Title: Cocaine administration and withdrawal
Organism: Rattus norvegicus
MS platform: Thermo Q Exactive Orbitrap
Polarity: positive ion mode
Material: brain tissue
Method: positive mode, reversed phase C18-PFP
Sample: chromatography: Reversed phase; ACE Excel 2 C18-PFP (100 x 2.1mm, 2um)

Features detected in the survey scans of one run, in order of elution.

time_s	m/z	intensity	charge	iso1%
316	301.2	9.4e4	-	-
316	461.3	7.4e4	-	-
316	149.1	7.3e4	-	-
316	422.1	5.6e4	-	-
316	445.4	5.0e4	-	-
316	429.4	4.3e4	-	-
316	392.2	4.1e4	-	-
316	641.1	2.7e4	-	-
316	463.1	2.6e4	-	-
316	646.2	5.5e4	-	-
316	420.0	3.9e4	-	-
316	714.2	3.8e4	-	-
316	513.2	3.4e4	-	-
316	406.1	3.3e4	-	-
316	606.8	3.0e4	-	-
316	96.2	8.6e4	-	-
316	219.2	5.5e4	-	-
316	651.5	3.5e4	-	-
316	795.2	3.4e4	-	-
316	655.3	3.2e4	-	-
317	299.3	9.5e4	-	-
317	616.9	3.4e4	-	-
317	255.1	5.3e4	-	-
317	338.2	5.0e4	-	-
317	274.2	4.4e4	-	-
317	795.9	3.1e4	-	-
317	294.1	3.1e4	-	-
317	505.3	3.0e4	-	-
317	530.3	2.7e4	-	-
317	618.3	2.7e4	-	-
317	421.2	3.6e4	-	-
317	617.7	3.4e4	-	-
318	399.3	5.2e4	-	-
318	783.8	3.9e4	-	-
318	514.3	3.6e4	-	-
318	552.4	2.9e4	-	-
318	613.6	2.8e4	1	57
318	512.4	2.7e4	-	-
318	464.3	3.1e4	-	-
318	547.3	2.7e4	-	-
319	234.1	3.6e4	-	-
319	239.3	3.2e4	-	-
319	340.2	7.7e4	-	-
319	522.7	6.0e4	-	-
319	345.3	5.1e4	-	-
319	607.8	5.0e4	-	-
319	264.2	4.9e4	-	-
319	523.7	3.5e4	-	-
319	620.6	3.4e4	-	-
319	619.6	3.4e4	-	-
319	665.3	2.8e4	-	-
319	377.1	2.8e4	-	-
320	371.2	4.5e4	-	-
320	269.1	4.4e4	-	-
320	348.1	3.2e4	-	-
320	585.2	3.1e4	-	-
320	515.0	2.9e4	-	-
320	295.2	5.4e4	-	-
320	888.6	3.4e4	-	-
320	882.1	3.4e4	-	-
320	904.5	2.7e4	-	-
320	101.2	1.0e5	-	-
320	718.3	8.0e4	1	54
320	257.0	7.8e4	-	-
320	905.9	6.9e4	1	61
320	273.2	6.8e4	-	-
320	207.2	5.0e4	-	-
320	360.1	3.2e4	-	-
320	358.2	3.1e4	-	-
320	577.4	3.0e4	-	-
321	253.2	4.6e4	-	-
321	511.4	3.4e4	-	-
321	242.4	2.7e4	-	-
321	662.3	6.0e4	-	-
321	293.2	3.7e4	-	-
321	528.2	3.4e4	-	-
321	303.2	3.1e4	-	-
321	426.2	2.8e4	-	-
321	568.1	2.8e4	-	-
321	606.3	2.7e4	-	-
321	664.5	2.6e4	-	-
322	550.8	1.1e5	1	43
322	309.3	5.1e4	-	-
322	287.1	4.5e4	-	-
322	602.2	3.0e4	-	-
322	312.2	7.1e4	-	-
322	608.3	7.1e4	-	-
322	356.2	5.4e4	-	-
322	405.4	4.7e4	1	39
322	532.4	4.6e4	-	-
322	611.4	3.9e4	-	-
322	357.2	3.6e4	-	-
322	401.3	3.2e4	-	-
322	714.1	2.7e4	-	-
322	488.3	5.6e4	-	-
322	638.5	5.6e4	-	-
322	444.2	5.5e4	-	-
322	576.5	5.2e4	-	-
322	400.3	5.0e4	-	-
322	603.2	2.9e4	-	-
